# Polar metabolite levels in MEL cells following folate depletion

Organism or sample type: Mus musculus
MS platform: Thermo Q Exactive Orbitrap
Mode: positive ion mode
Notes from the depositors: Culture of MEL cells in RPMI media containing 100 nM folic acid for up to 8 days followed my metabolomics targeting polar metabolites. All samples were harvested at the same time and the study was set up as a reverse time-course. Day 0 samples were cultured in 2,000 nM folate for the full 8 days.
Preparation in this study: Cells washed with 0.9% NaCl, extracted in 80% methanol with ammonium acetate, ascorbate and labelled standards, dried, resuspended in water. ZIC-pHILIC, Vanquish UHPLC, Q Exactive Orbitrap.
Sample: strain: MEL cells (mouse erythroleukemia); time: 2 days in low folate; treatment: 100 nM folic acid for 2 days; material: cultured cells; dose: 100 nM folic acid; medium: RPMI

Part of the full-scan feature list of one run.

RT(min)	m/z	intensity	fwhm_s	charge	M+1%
7.37	506.347	2.1e5	19	-	-
7.37	214.038	2.1e5	9	-	-
7.37	532.384	1.8e5	7	-	-
7.37	420.319	1.7e5	291	-	-
7.37	112.087	1.6e5	7	-	-
7.37	290.134	1.6e5	11	-	-
7.37	264.106	1.6e5	14	-	-
7.37	359.254	1.5e5	7	-	-
7.37	262.091	1.5e5	15	-	-
7.37	292.113	1.4e5	8	-	-
7.37	255.008	1.4e5	7	-	-
7.37	277.199	1.2e5	7	-	-
7.37	332.331	1.2e5	7	-	-
7.37	281.135	1.1e5	11	-	-
7.37	287.196	9.3e4	5	-	-
7.37	461.107	9.1e4	7	-	-
7.37	408.367	8.3e4	7	-	-
7.41	327.158	9.1e5	19	-	-
7.41	221.017	4.2e5	18	-	-
7.41	354.202	3.9e5	23	-	-
7.41	343.258	3.8e5	16	-	-
7.41	245.113	3.7e5	16	-	-
7.41	237.147	2.9e5	16	-	-
7.41	236.070	2.5e5	11	-	-
7.41	453.405	2.3e5	26	-	-
7.41	442.243	2.0e5	7	-	-
7.41	378.132	1.8e5	13	-	-
7.41	354.123	1.2e5	7	-	-
7.41	314.096	1.1e5	9	-	-
7.41	297.079	1.1e5	7	-	-
7.41	398.203	1.1e5	22	-	-
7.41	252.144	9.7e4	7	-	-
7.41	382.080	9.5e4	9	-	-
7.41	512.414	9.5e4	7	-	-
7.41	498.280	9.2e4	7	-	-
7.43	257.124	2.2e5	9	-	-
7.45	228.086	7.6e5	14	-	-
7.45	160.034	5.4e5	14	-	-
7.45	778.514	3.8e5	16	1	43
7.45	329.097	2.9e5	15	-	-
7.45	185.092	2.6e5	9	-	-
7.45	501.389	2.4e5	17	-	-
7.45	185.165	2.3e5	46	-	-
7.45	434.141	1.9e5	7	-	-
7.45	457.111	1.5e5	13	1	8
7.45	310.107	1.3e5	7	-	-
7.45	507.350	1.2e5	9	-	-
7.45	326.017	1.2e5	9	-	-
7.45	289.103	1.1e5	7	-	-
7.45	308.116	1.1e5	7	-	-
7.45	344.227	1.1e5	7	-	-
7.45	295.127	1.1e5	7	-	-
7.45	343.174	1.0e5	7	-	-
7.45	358.200	9.8e4	7	-	-
7.45	439.382	9.6e4	7	-	-
7.45	286.211	9.1e4	7	-	-
7.49	116.079	7.9e5	11	-	-
7.49	121.087	3.1e5	16	-	-
7.49	250.050	2.3e5	8	-	-
7.49	353.120	2.3e5	23	-	-
7.49	298.096	1.9e5	13	-	-
7.49	280.163	1.4e5	5	-	-
7.49	514.314	1.4e5	7	-	-
7.49	71.073	1.1e5	16	-	-
7.49	288.253	1.1e5	7	-	-
7.49	467.124	1.1e5	7	-	-
7.49	258.127	1.1e5	9	-	-
7.49	360.977	1.1e5	62	-	-
7.49	251.981	1.0e5	9	-	-
7.49	355.205	1.0e5	7	-	-
7.49	342.190	1.0e5	7	-	-
7.49	269.081	9.4e4	7	-	-
7.51	338.163	1.9e5	19	-	-
7.53	154.044	4.5e5	225	-	-
7.53	276.107	3.7e5	13	1	3
7.53	194.102	2.9e5	9	-	-
7.53	252.144	1.3e5	11	-	-
7.53	352.061	1.3e5	11	-	-
7.53	347.156	1.2e5	7	-	-
7.53	397.378	8.6e4	7	-	-
7.53	259.237	8.3e4	7	-	-
7.53	379.136	7.4e4	7	-	-
7.56	307.113	3.7e5	18	1	21
7.56	116.057	2.2e5	11	-	-
7.56	371.326	1.8e5	7	-	-
7.56	385.219	1.8e5	15	-	-
7.56	502.393	1.2e5	7	-	-
7.56	394.352	1.1e5	9	-	-
7.56	348.070	1.1e5	7	-	-
7.56	389.214	1.1e5	11	-	-
7.56	304.300	1.1e5	7	-	-
7.56	454.408	9.3e4	7	-	-
7.56	281.174	8.9e4	7	-	-
7.56	328.161	8.8e4	23	-	-
7.56	336.310	8.4e4	7	-	-
7.56	380.336	8.1e4	9	-	-
7.56	292.113	7.9e4	7	-	-
7.56	469.016	6.9e4	7	-	-
7.56	409.269	6.8e4	11	-	-
7.58	468.389	8.3e4	16	-	-
7.60	130.159	7.0e5	92	-	-
7.60	116.105	3.7e5	7	-	-
7.60	239.148	2.0e5	69	-	-
7.60	227.114	1.7e5	11	-	-
7.60	148.097	1.7e5	76	-	-
7.60	143.081	1.7e5	11	-	-
7.60	647.458	8.8e4	60	-	-
7.60	260.186	8.7e4	5	-	-
7.60	384.188	7.8e4	18	-	-
7.64	88.076	5.9e5	85	-	-
7.64	422.159	5.7e5	29	1	18
7.64	343.234	5.2e5	15	1	16
7.64	182.072	2.7e5	9	-	-
7.64	758.567	2.5e5	18	-	-
7.64	156.149	1.9e5	51	-	-
7.64	138.055	1.7e5	14	-	-
7.64	304.150	1.5e5	11	-	-
7.64	140.126	1.3e5	62	-	-
7.64	444.141	1.3e5	13	-	-
7.64	228.232	1.1e5	21	-	-
7.64	444.308	1.1e5	58	-	-
7.64	288.253	1.0e5	7	-	-
7.64	144.096	1.0e5	11	-	-
7.64	358.201	9.7e4	53	-	-
7.64	251.981	7.3e4	38	-	-
7.64	452.394	6.7e4	7	-	-
7.64	408.368	6.7e4	7	-	-
7.64	350.326	6.6e4	51	-	-
7.66	377.112	2.2e5	11	1	18
7.66	261.054	1.0e5	13	-	-
7.68	229.154	8.0e5	16	-	-
7.68	147.044	7.7e5	14	-	-
7.68	119.049	6.5e5	14	-	-
7.68	404.148	2.9e5	18	1	25
7.68	431.384	2.3e5	63	1	37
7.68	226.045	2.2e5	14	-	-
7.68	204.063	2.2e5	14	-	-
7.68	127.076	2.2e5	14	-	-
7.68	139.050	2.1e5	44	-	-
7.68	183.078	1.9e5	14	-	-
7.68	170.096	1.8e5	333	-	-
7.68	171.075	1.7e5	11	-	-
7.68	170.092	1.6e5	14	-	-
7.68	189.179	1.6e5	55	-	-
7.68	313.143	1.3e5	78	-	-
7.68	230.140	1.3e5	11	-	-
7.68	371.128	1.3e5	23	-	-
7.68	194.113	1.3e5	14	-	-
7.68	227.175	1.2e5	51	-	-
7.68	142.096	1.2e5	9	-	-
7.68	121.065	1.1e5	11	-	-
7.68	733.556	1.0e5	18	-	-
7.68	256.175	1.0e5	8	-	-
7.68	333.169	9.8e4	16	-	-
7.68	223.100	9.6e4	32	-	-
7.68	238.180	7.0e4	37	-	-
7.68	373.183	7.0e4	5	-	-
7.72	267.155	8.2e5	34	1	8
7.72	268.085	7.3e5	15	1	9
7.72	194.117	4.4e5	230	-	-
7.72	130.068	3.3e5	14	-	-
7.72	182.073	3.2e5	9	-	-
7.72	263.076	3.0e5	17	1	16
7.72	288.203	2.0e5	10	1	21
7.72	156.074	1.9e5	16	-	-
7.72	364.117	1.9e5	11	1	19
7.72	173.081	1.9e5	14	-	-
7.72	403.171	1.9e5	10	1	7
7.72	708.512	1.8e5	64	-	-
7.72	331.161	1.7e5	14	-	-
7.72	260.196	1.7e5	10	-	-
7.72	205.090	1.6e5	39	-	-
7.72	277.199	1.6e5	7	-	-
7.72	457.190	1.4e5	28	-	-
7.72	191.111	1.4e5	11	-	-
7.72	168.138	1.3e5	69	-	-
7.72	188.092	1.3e5	16	-	-
7.72	170.081	1.2e5	16	-	-
7.72	131.118	1.2e5	62	-	-
7.72	263.123	1.2e5	10	-	-
7.72	189.087	1.1e5	16	-	-
7.72	255.008	1.1e5	7	-	-
7.72	182.092	1.0e5	11	-	-
7.72	144.138	9.6e4	30	-	-
7.72	413.198	9.4e4	11	-	-
7.72	198.112	8.8e4	60	-	-
7.72	316.284	8.0e4	64	-	-
7.72	234.982	7.9e4	41	-	-
7.72	308.133	7.6e4	21	-	-
7.72	310.176	7.6e4	11	-	-
7.72	168.065	7.4e4	39	-	-
7.72	664.460	7.2e4	39	-	-
7.72	136.022	7.1e4	41	-	-
7.72	107.049	7.0e4	9	-	-
7.72	352.321	6.8e4	62	-	-
7.72	358.294	6.8e4	7	-	-
7.72	169.133	6.8e4	9	-	-
7.72	112.095	6.6e4	11	-	-
7.76	146.081	2.8e5	14	-	-
7.76	244.190	2.2e5	76	-	-
